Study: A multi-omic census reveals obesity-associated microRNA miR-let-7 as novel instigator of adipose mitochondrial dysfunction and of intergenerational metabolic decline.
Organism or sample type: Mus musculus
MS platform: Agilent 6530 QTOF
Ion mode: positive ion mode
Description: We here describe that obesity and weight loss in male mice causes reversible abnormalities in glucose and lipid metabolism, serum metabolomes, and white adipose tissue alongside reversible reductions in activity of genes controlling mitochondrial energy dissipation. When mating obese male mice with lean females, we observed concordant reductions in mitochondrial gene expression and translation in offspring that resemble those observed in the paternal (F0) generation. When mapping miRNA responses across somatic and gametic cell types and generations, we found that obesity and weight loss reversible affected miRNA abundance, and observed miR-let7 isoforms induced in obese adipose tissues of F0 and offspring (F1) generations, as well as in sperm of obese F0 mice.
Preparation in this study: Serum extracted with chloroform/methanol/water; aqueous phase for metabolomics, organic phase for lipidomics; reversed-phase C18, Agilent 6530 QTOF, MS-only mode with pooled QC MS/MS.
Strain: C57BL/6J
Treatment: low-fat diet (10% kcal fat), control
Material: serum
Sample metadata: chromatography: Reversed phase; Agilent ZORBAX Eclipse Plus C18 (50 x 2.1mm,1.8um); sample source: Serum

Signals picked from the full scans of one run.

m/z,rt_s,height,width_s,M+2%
401.094,227,3.6e3,2,12
387.109,227,1.7e3,2,-
198.109,227,9.3e2,1,-
139.965,227,7.7e2,2,-
417.061,227,2.4e3,2,-
269.041,227,2.0e3,2,-
601.299,227,1.9e3,2,-
90.508,227,1.7e3,22,-
263.077,227,1.2e3,16,-
423.079,227,1.1e3,2,-
176.127,227,8.3e2,1,-
419.313,227,7.7e2,13,-
245.063,228,1.2e3,2,-
91.505,228,9.0e2,9,-
365.155,228,4.0e3,2,-
362.179,228,3.7e3,2,-
347.185,228,9.8e2,2,-
356.227,228,3.8e3,2,-
547.233,228,2.7e3,2,-
532.261,228,2.2e3,2,-
223.988,228,1.3e3,5,-
145.046,228,1.3e3,6,-
60.045,228,1.1e3,5,-
522.268,228,7.6e2,2,-
355.171,229,1.5e3,2,-
272.172,229,1.3e3,3,-
378.208,229,8.6e2,2,-
542.254,229,7.0e2,1,-
399.101,229,1.6e3,2,-
207.116,229,1.1e3,2,-
312.677,229,1.1e3,2,-
429.150,229,9.0e2,3,-
184.987,229,8.5e2,2,-
234.081,229,1.5e3,1,-
272.168,229,1.3e3,4,-
98.984,230,1.4e3,10,-
249.100,230,9.5e2,2,-
405.197,230,3.6e3,2,-
140.068,230,3.5e3,5,-
223.992,230,1.1e3,3,-
